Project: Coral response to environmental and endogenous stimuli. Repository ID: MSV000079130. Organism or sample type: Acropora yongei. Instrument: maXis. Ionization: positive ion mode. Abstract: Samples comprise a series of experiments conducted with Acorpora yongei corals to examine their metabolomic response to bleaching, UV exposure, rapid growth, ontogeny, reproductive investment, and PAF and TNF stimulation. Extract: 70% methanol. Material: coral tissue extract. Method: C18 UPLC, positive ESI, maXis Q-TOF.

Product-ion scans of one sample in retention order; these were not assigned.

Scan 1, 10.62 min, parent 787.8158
158.962 (21), 174.958 (21), 226.951 (100), 243.936 (32), 294.940 (23), 378.916 (25), 379.917 (19), 394.891 (18), 430.917 (32), 446.902 (21), 448.818 (21), 598.862 (20), 608.879 (22), 753.509 (19)

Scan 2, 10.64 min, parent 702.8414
90.981 (7), 158.965 (25), 226.953 (100), 294.940 (18), 356.864 (7), 362.927 (42), 362.984 (8), 363.927 (9), 366.901 (7), 430.920 (16), 495.583 (7), 502.871 (7), 573.398 (7), 640.539 (7)

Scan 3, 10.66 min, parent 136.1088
91.056 (9), 94.065 (6), 106.067 (24), 107.073 (10), 108.085 (5), 114.032 (5), 115.057 (5), 119.059 (5), 119.078 (8), 120.082 (40), 121.089 (100), 122.092 (12), 124.080 (6), 134.097 (37)

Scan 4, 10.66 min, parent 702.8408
158.966 (18), 226.952 (100), 227.960 (8), 239.960 (4), 277.145 (5), 294.942 (7), 362.927 (26), 363.935 (5), 430.914 (19), 499.882 (5), 643.545 (5), 671.386 (4), 699.387 (5), 700.537 (8)

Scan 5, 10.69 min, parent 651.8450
158.965 (62), 200.949 (34), 226.951 (100), 229.001 (16), 243.944 (19), 244.923 (16), 244.986 (17), 294.938 (16), 331.884 (19), 336.920 (16), 362.925 (17), 383.092 (16), 399.850 (18), 478.834 (17)

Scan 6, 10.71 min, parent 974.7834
200.949 (18), 226.950 (92), 277.221 (18), 362.931 (30), 426.151 (20), 430.915 (79), 498.902 (91), 500.907 (22), 566.894 (100), 622.922 (19), 634.879 (58), 715.867 (19), 771.856 (20), 792.314 (18)

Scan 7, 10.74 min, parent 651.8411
176.023 (19), 200.950 (16), 208.886 (17), 226.951 (100), 239.966 (17), 243.941 (31), 244.977 (16), 299.003 (16), 311.936 (17), 333.940 (19), 336.929 (18), 381.238 (19), 517.310 (16), 649.675 (18)

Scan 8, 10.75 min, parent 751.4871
175.104 (15), 214.129 (16), 221.119 (40), 226.954 (30), 245.118 (24), 338.968 (15), 345.940 (15), 349.138 (18), 349.199 (82), 350.206 (43), 403.283 (100), 404.292 (18), 404.935 (21), 554.405 (18)

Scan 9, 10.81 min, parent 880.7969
158.962 (17), 226.954 (100), 242.927 (19), 243.939 (21), 270.975 (19), 430.907 (19), 433.986 (18), 472.905 (38), 498.914 (21), 540.892 (25), 541.907 (19), 608.891 (30), 676.865 (27), 877.586 (27)

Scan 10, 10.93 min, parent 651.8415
140.965 (24), 158.965 (27), 174.945 (21), 175.954 (14), 200.954 (25), 226.953 (100), 226.983 (14), 242.931 (13), 243.933 (20), 244.249 (14), 246.956 (14), 292.878 (13), 313.049 (16), 336.928 (14)

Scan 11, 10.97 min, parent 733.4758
135.004 (16), 150.934 (16), 226.954 (75), 245.115 (22), 336.928 (20), 345.203 (100), 346.204 (30), 347.204 (18), 355.221 (34), 362.928 (31), 372.217 (17), 402.270 (17), 494.586 (17), 498.904 (24)

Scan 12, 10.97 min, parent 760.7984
135.006 (42), 149.018 (20), 200.960 (41), 216.922 (41), 226.952 (100), 294.943 (21), 352.904 (46), 362.929 (29), 404.912 (25), 420.892 (20), 422.998 (22), 511.854 (20), 600.873 (21), 728.836 (22)

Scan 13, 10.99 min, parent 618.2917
208.949 (12), 226.952 (31), 243.939 (14), 315.057 (18), 317.058 (12), 333.066 (52), 405.213 (12), 516.254 (14), 521.224 (100), 522.230 (55), 523.219 (39), 524.227 (28), 524.448 (12), 577.332 (13)

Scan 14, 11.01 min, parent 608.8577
135.005 (20), 158.967 (13), 181.086 (11), 200.954 (100), 226.949 (31), 245.114 (13), 265.968 (22), 268.945 (12), 270.976 (16), 336.932 (17), 385.270 (11), 576.372 (13), 577.371 (12), 607.164 (14)

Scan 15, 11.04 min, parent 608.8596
135.002 (12), 158.964 (15), 197.976 (11), 200.953 (100), 226.952 (17), 245.119 (8), 265.968 (14), 310.929 (8), 336.927 (8), 378.928 (8), 380.238 (7), 434.880 (7), 446.889 (10), 543.114 (9)

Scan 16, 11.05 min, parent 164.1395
106.063 (6), 107.070 (7), 118.973 (6), 120.080 (32), 121.089 (12), 122.097 (8), 128.962 (8), 134.098 (80), 135.105 (100), 136.109 (19), 146.096 (6), 148.110 (22), 149.121 (30), 150.128 (12)

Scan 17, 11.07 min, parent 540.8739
129.989 (38), 132.991 (16), 158.963 (19), 172.119 (22), 177.118 (16), 200.953 (100), 202.986 (19), 226.955 (36), 230.927 (19), 266.957 (21), 277.172 (21), 344.204 (18), 368.221 (16), 538.581 (20)

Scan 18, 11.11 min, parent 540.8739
135.011 (24), 158.967 (23), 197.978 (14), 200.953 (100), 265.965 (18), 267.966 (14), 270.985 (12), 320.869 (20), 327.138 (12), 385.196 (14), 401.308 (15), 509.265 (12), 538.792 (20), 539.328 (12)

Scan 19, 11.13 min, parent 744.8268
158.967 (22), 200.958 (22), 226.951 (100), 245.039 (22), 271.050 (24), 336.929 (97), 338.958 (23), 404.914 (54), 411.207 (24), 472.894 (49), 472.952 (28), 473.905 (24), 540.882 (26), 609.313 (27)

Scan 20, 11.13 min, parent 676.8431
158.967 (31), 200.955 (100), 201.957 (25), 226.952 (52), 228.953 (15), 243.944 (16), 265.968 (16), 268.945 (17), 270.977 (21), 272.973 (16), 336.925 (51), 337.937 (22), 378.919 (16), 430.282 (19)

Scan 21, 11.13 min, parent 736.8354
158.964 (24), 226.951 (100), 257.049 (16), 268.969 (15), 378.925 (17), 402.273 (15), 404.928 (14), 489.088 (14), 498.900 (15), 502.889 (15), 532.863 (14), 550.416 (14), 566.882 (21), 733.478 (22)

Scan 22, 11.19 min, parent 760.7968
158.962 (19), 216.927 (21), 226.954 (100), 294.929 (14), 326.919 (15), 355.903 (13), 362.925 (18), 371.216 (19), 385.177 (14), 408.976 (15), 420.885 (19), 428.296 (21), 430.914 (24), 671.551 (13)

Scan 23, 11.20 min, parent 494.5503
123.045 (43), 135.007 (42), 209.079 (31), 217.070 (35), 226.956 (100), 250.953 (46), 251.086 (38), 271.323 (37), 323.191 (32), 338.154 (38), 381.876 (34), 478.757 (32), 489.411 (31), 492.528 (34)

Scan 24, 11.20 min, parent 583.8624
117.094 (24), 135.005 (20), 158.966 (37), 175.957 (21), 219.063 (22), 226.951 (100), 238.114 (20), 249.156 (21), 252.883 (23), 276.934 (21), 311.018 (26), 336.232 (20), 515.428 (21), 581.365 (19)

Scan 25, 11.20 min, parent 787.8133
200.951 (29), 226.953 (100), 243.947 (23), 281.931 (16), 294.938 (22), 311.934 (19), 362.928 (19), 379.923 (17), 430.917 (20), 446.907 (33), 447.915 (20), 514.891 (16), 530.703 (18), 589.833 (17)

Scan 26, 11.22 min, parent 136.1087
53.066 (5), 91.056 (7), 92.023 (4), 93.074 (4), 106.066 (19), 107.067 (5), 117.073 (5), 119.071 (11), 120.082 (53), 121.090 (100), 122.092 (11), 124.073 (5), 134.098 (21), 136.112 (34)

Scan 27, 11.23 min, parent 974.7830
226.956 (55), 285.195 (17), 294.940 (41), 314.347 (19), 362.925 (60), 430.913 (60), 431.913 (19), 498.899 (22), 500.894 (30), 562.880 (25), 566.884 (100), 634.880 (25), 703.073 (18), 760.643 (20)

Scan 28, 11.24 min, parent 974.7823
158.964 (33), 226.955 (53), 269.170 (13), 294.936 (15), 362.929 (29), 364.936 (17), 430.913 (100), 498.902 (34), 566.891 (33), 634.879 (31), 702.861 (16), 703.861 (16), 715.835 (12), 786.840 (12)

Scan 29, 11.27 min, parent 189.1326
115.057 (8), 118.067 (22), 128.964 (14), 131.068 (14), 134.097 (100), 135.104 (34), 136.107 (6), 149.121 (64), 150.120 (42), 151.174 (5), 159.088 (17), 160.116 (18), 174.120 (22)

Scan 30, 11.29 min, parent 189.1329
117.053 (15), 117.085 (12), 121.092 (17), 134.098 (93), 135.102 (34), 148.116 (20), 149.120 (100), 150.119 (12), 159.096 (17), 160.108 (31), 172.113 (20), 173.149 (13), 174.130 (20), 175.137 (11)

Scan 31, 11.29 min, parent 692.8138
158.966 (24), 216.922 (46), 218.920 (18), 226.955 (100), 283.007 (14), 294.951 (15), 336.931 (16), 352.898 (21), 354.893 (14), 355.081 (16), 362.921 (19), 363.918 (19), 366.906 (16), 478.791 (14)

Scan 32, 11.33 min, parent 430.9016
62.974 (6), 90.976 (10), 150.045 (5), 158.965 (100), 159.970 (7), 167.070 (7), 184.892 (4), 226.956 (27), 276.126 (5), 311.289 (9), 319.230 (5), 428.303 (4), 429.238 (6), 429.311 (4)

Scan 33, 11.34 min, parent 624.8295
173.073 (17), 200.949 (31), 216.924 (54), 226.793 (21), 226.952 (100), 272.917 (14), 294.938 (16), 298.928 (21), 336.924 (19), 351.012 (15), 420.887 (14), 451.187 (20), 522.617 (14), 622.017 (19)

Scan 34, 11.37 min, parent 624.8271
135.005 (14), 158.967 (15), 176.066 (12), 200.953 (21), 216.924 (17), 218.922 (12), 226.953 (100), 244.965 (12), 294.936 (23), 296.993 (13), 353.097 (15), 404.897 (13), 539.269 (12), 622.443 (13)

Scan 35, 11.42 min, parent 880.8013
158.971 (27), 226.951 (100), 430.914 (35), 472.915 (17), 540.900 (27), 541.899 (19), 605.909 (39), 634.889 (23), 650.844 (17), 676.848 (39), 744.865 (18), 746.903 (18), 768.866 (19), 775.785 (18)

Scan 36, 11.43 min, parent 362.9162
90.980 (20), 113.066 (16), 158.966 (100), 226.958 (36), 230.068 (13), 231.062 (11), 232.058 (24), 233.063 (14), 235.127 (13), 240.056 (20), 265.144 (13), 307.248 (12), 347.163 (12), 361.256 (11)

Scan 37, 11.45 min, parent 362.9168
90.981 (19), 90.995 (19), 109.100 (17), 158.966 (100), 173.131 (17), 217.121 (14), 226.953 (38), 227.956 (22), 230.052 (14), 232.055 (16), 233.190 (15), 242.043 (14), 272.955 (19), 319.144 (15)

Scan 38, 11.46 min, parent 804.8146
158.964 (20), 226.953 (100), 227.956 (18), 242.927 (14), 362.924 (24), 394.896 (15), 430.916 (62), 435.029 (14), 464.882 (14), 566.885 (17), 567.884 (22), 598.852 (24), 669.059 (14), 702.868 (20)

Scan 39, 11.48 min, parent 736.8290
158.959 (20), 175.953 (19), 226.953 (100), 275.127 (22), 293.200 (21), 325.073 (20), 345.213 (49), 347.218 (24), 362.925 (93), 401.247 (19), 430.907 (40), 464.987 (20), 498.888 (22), 531.875 (22)

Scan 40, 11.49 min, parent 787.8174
181.066 (23), 184.074 (17), 226.955 (100), 296.988 (19), 310.926 (19), 311.016 (20), 311.928 (18), 362.929 (38), 378.925 (23), 379.920 (38), 447.903 (32), 472.921 (19), 498.898 (17), 508.622 (17)

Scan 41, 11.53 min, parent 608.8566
198.960 (15), 200.954 (100), 226.954 (61), 228.966 (17), 241.139 (15), 265.960 (31), 266.970 (25), 269.957 (16), 270.976 (36), 294.945 (18), 336.930 (92), 337.930 (16), 404.915 (20), 529.424 (16)

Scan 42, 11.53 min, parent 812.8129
129.981 (14), 150.128 (31), 200.953 (24), 226.952 (100), 265.965 (22), 270.980 (19), 294.934 (18), 336.931 (28), 362.931 (14), 401.937 (17), 404.927 (24), 472.906 (24), 540.884 (17), 691.746 (15)

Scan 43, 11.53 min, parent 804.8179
226.951 (100), 362.930 (21), 430.910 (22), 464.891 (15), 464.928 (17), 498.905 (19), 530.886 (15), 534.800 (15), 583.864 (15), 666.403 (17), 683.818 (17), 702.844 (15), 704.904 (16), 770.829 (17)

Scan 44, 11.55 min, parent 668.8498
158.962 (38), 177.105 (17), 226.951 (100), 227.959 (16), 294.950 (26), 362.930 (21), 382.308 (18), 405.919 (16), 430.910 (50), 498.899 (27), 566.875 (18), 627.094 (18), 634.896 (16), 665.495 (16)

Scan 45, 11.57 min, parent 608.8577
129.989 (13), 135.008 (10), 158.966 (24), 197.975 (11), 200.953 (100), 201.967 (12), 226.952 (30), 235.138 (11), 242.925 (11), 265.963 (20), 266.967 (10), 298.916 (9), 336.925 (33), 543.342 (12)

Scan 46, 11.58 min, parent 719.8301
158.960 (13), 216.920 (21), 226.953 (100), 242.925 (23), 243.942 (19), 294.944 (20), 296.112 (13), 311.935 (15), 362.928 (16), 379.914 (23), 401.922 (12), 472.898 (18), 497.797 (14), 598.841 (15)

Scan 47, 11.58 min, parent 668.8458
158.967 (57), 200.944 (18), 226.952 (100), 294.943 (19), 324.192 (21), 353.081 (20), 353.971 (17), 362.926 (40), 430.913 (52), 437.271 (19), 462.873 (25), 498.908 (49), 566.878 (44), 636.873 (19)

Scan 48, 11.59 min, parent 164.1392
52.969 (9), 108.077 (8), 119.071 (7), 120.079 (33), 121.089 (14), 123.095 (8), 134.098 (100), 135.104 (93), 136.108 (33), 137.119 (9), 144.101 (7), 146.096 (8), 148.112 (29), 149.122 (18)

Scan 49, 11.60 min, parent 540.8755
132.170 (14), 132.988 (25), 135.002 (24), 158.966 (40), 198.957 (14), 200.954 (100), 226.954 (27), 244.905 (11), 318.928 (10), 351.176 (13), 361.223 (10), 399.918 (11), 538.427 (15), 539.350 (13)

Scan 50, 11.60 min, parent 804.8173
226.951 (100), 331.196 (13), 336.917 (13), 362.923 (35), 404.916 (16), 422.888 (13), 430.916 (35), 498.904 (26), 530.853 (13), 566.886 (13), 586.974 (14), 634.851 (24), 703.873 (12), 802.666 (17)

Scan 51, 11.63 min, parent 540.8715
113.042 (15), 129.992 (13), 135.003 (17), 158.964 (11), 200.952 (100), 203.068 (12), 220.109 (13), 226.952 (21), 253.142 (11), 265.970 (10), 278.974 (10), 307.148 (12), 425.208 (11), 475.327 (12)

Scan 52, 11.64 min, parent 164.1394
91.054 (9), 106.064 (16), 118.065 (9), 120.082 (38), 121.087 (17), 122.097 (10), 134.097 (63), 134.122 (10), 135.105 (100), 136.111 (20), 148.111 (23), 149.122 (56), 150.121 (9), 162.132 (16)

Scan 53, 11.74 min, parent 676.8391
200.950 (26), 265.967 (28), 271.011 (17), 336.927 (100), 362.927 (25), 402.937 (19), 404.912 (90), 408.891 (19), 430.922 (33), 472.900 (34), 498.918 (26), 540.885 (21), 650.876 (25), 657.137 (18)

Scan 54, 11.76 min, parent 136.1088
91.053 (7), 92.067 (4), 93.063 (3), 103.053 (7), 104.050 (4), 106.067 (36), 118.071 (4), 119.088 (4), 120.082 (53), 120.952 (4), 121.090 (100), 122.094 (10), 122.117 (3), 134.098 (16)

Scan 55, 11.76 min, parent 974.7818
226.954 (73), 362.933 (51), 430.918 (87), 432.935 (24), 498.905 (61), 566.888 (100), 567.893 (26), 634.876 (53), 637.871 (17), 702.886 (42), 735.951 (16), 752.860 (19), 814.862 (17), 838.849 (17)

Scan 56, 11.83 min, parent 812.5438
135.105 (5), 150.129 (100), 151.133 (15), 158.962 (3), 184.071 (3), 226.953 (18), 270.985 (3), 336.931 (5), 362.936 (4), 404.913 (3), 430.917 (3), 434.892 (3), 584.936 (3), 655.555 (3)

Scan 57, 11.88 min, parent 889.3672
158.965 (45), 193.078 (13), 218.922 (14), 226.953 (100), 228.127 (12), 242.926 (17), 266.958 (14), 363.926 (17), 409.967 (13), 478.335 (15), 530.863 (12), 554.886 (12), 685.444 (20), 686.497 (14)

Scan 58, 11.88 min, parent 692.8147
158.965 (28), 160.974 (23), 200.954 (92), 216.927 (61), 218.922 (24), 226.952 (100), 227.956 (30), 271.995 (23), 285.000 (23), 336.935 (32), 352.906 (36), 362.924 (25), 422.881 (29), 689.541 (29)

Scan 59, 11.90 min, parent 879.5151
200.952 (23), 217.108 (100), 218.105 (27), 226.950 (33), 294.940 (25), 336.931 (51), 343.208 (16), 401.943 (17), 404.917 (17), 430.909 (23), 472.907 (32), 474.925 (17), 498.905 (22), 540.897 (17)

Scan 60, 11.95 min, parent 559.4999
158.967 (41), 202.997 (24), 216.925 (38), 217.951 (23), 218.920 (28), 226.954 (100), 230.925 (36), 235.166 (23), 269.993 (28), 281.002 (35), 289.902 (23), 298.893 (29), 303.188 (28), 358.158 (36)
